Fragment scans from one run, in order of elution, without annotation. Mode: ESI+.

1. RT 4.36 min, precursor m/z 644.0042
180.9986/0.15
196.9169/0.14
227.1102/0.15
232.9344/0.19
243.1367/0.14
304.9581/0.14
306.0044/0.21
340.9229/0.15
364.8491/0.14
382.0703/0.14
393.6561/0.16
399.1975/0.14
399.9229/0.21
449.2639/0.16
449.9143/0.15
454.9592/0.14
526.1005/0.16
548.8059/0.15
564.7977/0.20
582.0142/0.25
585.6144/0.16
593.1235/0.15
602.0197/0.68
622.0298/0.22
628.1103/0.15
640.9961/1.00
641.3746/0.14
642.0062/0.23

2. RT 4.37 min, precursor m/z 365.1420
77.0068/0.06
84.9590/0.05
118.0805/0.10
125.0138/0.08
167.0931/0.09
177.0872/0.06
269.1455/0.06
278.9386/0.12
280.1271/0.06
296.9413/0.07
317.0520/0.06
329.1459/0.06
334.9006/0.07
335.0231/0.07
336.8983/0.06
337.2058/0.07
338.2034/0.05
341.0132/0.06
355.2123/0.06
365.1376/1.00

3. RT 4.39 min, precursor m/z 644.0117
187.0751/0.03
233.0395/0.03
243.9372/0.03
296.9455/0.03
301.1026/0.03
330.8576/0.03
349.1094/0.03
357.2348/0.03
361.0497/0.03
373.1175/0.03
381.9337/0.03
392.9233/0.04
444.7412/0.03
488.9166/0.03
533.0026/0.03
540.0248/0.03
551.9020/0.04
562.6196/0.03
563.7482/0.03
565.0300/0.03
588.1232/0.03
588.3256/0.03
597.7979/0.03
599.6809/0.03
602.0325/0.05
613.3346/0.03
641.0089/0.23
644.0095/1.00

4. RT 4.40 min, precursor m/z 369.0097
100.9707/0.74
107.0870/0.48
162.8764/0.47
223.1330/0.73
234.2762/0.48
238.9802/0.45
243.9418/0.44
247.9258/0.40
271.9334/0.47
327.9999/0.85
330.1361/0.44
331.2339/0.65
331.9589/0.42
338.6674/0.45
339.0095/0.40
339.2158/0.40
345.2502/0.52
348.9965/1.00
358.0080/0.42
363.9336/0.55

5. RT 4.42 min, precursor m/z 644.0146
81.0349/0.07
175.8834/0.05
182.9967/0.04
183.1466/0.05
185.9417/0.04
231.1097/0.06
231.9665/0.06
318.9659/0.09
335.1953/0.05
337.1027/0.05
337.2047/0.05
339.2142/0.05
361.1467/0.06
370.0249/0.05
400.9812/0.05
406.8523/0.06
413.0360/0.05
493.1818/0.06
518.0164/0.11
554.2919/0.05
582.0228/0.06
585.2449/0.05
588.2691/0.06
602.0298/0.09
603.0118/0.05
621.9911/0.05
640.9943/0.13
644.0085/1.00

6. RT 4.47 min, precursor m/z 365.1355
87.0453/0.03
120.0299/0.04
139.0509/0.04
202.9512/0.04
211.0613/0.05
213.0792/0.06
240.0061/0.05
247.0065/0.06
266.1548/0.04
271.1705/0.05
275.9967/0.05
283.0642/0.05
297.9245/0.05
305.1263/0.04
306.2070/0.04
311.6712/0.10
313.0053/0.05
317.1444/0.08
318.9256/0.08
324.8844/0.04
332.8591/0.06
334.9817/0.04
338.1798/0.05
339.2220/0.04
341.8876/0.08
360.2468/0.05
360.9661/0.05
365.1379/1.00

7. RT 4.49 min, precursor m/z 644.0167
84.0467/0.04
116.0718/0.04
196.1156/0.04
232.9135/0.05
235.0834/0.06
243.1277/0.06
352.0214/0.04
368.9297/0.05
371.0391/0.05
383.0696/0.06
440.9770/0.05
446.0996/0.05
458.3351/0.06
498.2104/0.05
545.6038/0.04
569.0289/0.04
572.9764/0.07
580.7278/0.04
592.0590/0.04
593.3031/0.06
600.0896/0.04
602.0278/0.16
619.4417/0.06
637.9853/0.06
640.9976/0.15
641.1546/0.04
641.5046/0.08
644.0134/1.00

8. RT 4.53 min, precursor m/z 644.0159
148.0780/0.02
151.0074/0.02
169.0225/0.03
261.0635/0.03
287.1203/0.02
294.1203/0.02
302.1353/0.02
315.6777/0.02
331.0928/0.02
350.9610/0.02
452.2281/0.02
540.0206/0.02
545.0292/0.02
579.8965/0.02
601.9919/0.02
602.0137/0.03
602.0455/0.03
620.0280/0.02
620.9541/0.02
621.9305/0.02
622.3314/0.02
623.0206/0.02
623.1666/0.02
633.4866/0.02
641.0020/0.12
641.4997/0.08
642.2372/0.03
644.0097/1.00

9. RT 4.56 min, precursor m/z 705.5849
86.0983/0.05
116.0685/0.03
124.9994/0.04
130.0479/0.04
178.9409/0.06
184.0742/1.00
185.0768/0.10
187.9380/0.04
264.2634/0.03
309.9596/0.05
311.9534/0.05
391.2427/0.04
415.0268/0.05
418.7964/0.05
466.2204/0.04
489.4288/0.06
523.1259/0.04
596.0968/0.05
608.2744/0.04
622.0294/0.05
644.0142/0.33
645.0126/0.06
655.2548/0.04
693.4357/0.04
701.5260/0.06
703.5812/0.13
703.7642/0.04
705.5933/0.04

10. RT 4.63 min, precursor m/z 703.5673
120.0799/0.04
139.0882/0.04
169.0185/0.04
184.0398/0.05
184.0732/1.00
185.0737/0.11
191.1111/0.07
253.8498/0.04
280.2814/0.05
350.9667/0.05
406.0543/0.04
415.1763/0.04
418.8806/0.04
510.6533/0.04
514.8508/0.05
549.5231/0.04
562.5411/0.05
566.9940/0.04
620.3118/0.04
622.0334/0.05
642.0178/0.05
644.0076/0.49
645.0134/0.08
656.8361/0.06
667.9846/0.04
688.3392/0.04
695.8535/0.04
696.3433/0.05

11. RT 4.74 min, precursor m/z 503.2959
80.0583/0.08
95.0902/0.11
121.1010/0.09
124.0127/0.12
131.0887/0.09
167.0190/0.10
185.1297/0.09
195.0208/0.09
216.0646/0.08
246.8619/0.10
254.0324/0.13
261.9377/0.08
282.1390/0.09
313.9523/0.09
330.2750/0.08
341.2855/0.08
353.0842/0.09
361.2723/1.00
362.2882/0.20
363.2844/0.14
364.3083/0.11
369.1098/0.14
372.2426/0.08
404.3763/0.09
426.8570/0.11
443.4764/0.08
445.0536/0.09
501.5871/0.08

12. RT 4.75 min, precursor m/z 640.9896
84.0492/0.47
104.0509/0.42
157.0902/0.39
159.0048/0.55
189.1035/0.44
269.9951/0.42
274.9371/0.40
324.8326/0.48
414.6672/0.61
463.6706/0.47
471.2714/0.37
475.1113/0.68
478.5552/0.52
478.9922/0.37
497.1658/0.37
517.4415/0.42
517.9942/0.42
543.8879/0.39
556.3989/0.39
575.9909/0.39
581.0422/0.47
582.0138/0.48
593.0113/0.39
596.0346/0.44
600.9811/0.63
602.0073/1.00
613.9842/0.40
637.9664/0.55

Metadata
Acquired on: impact
Run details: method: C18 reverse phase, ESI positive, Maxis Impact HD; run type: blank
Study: Malawi Legume Study
Keywords: Stool, metabolomics
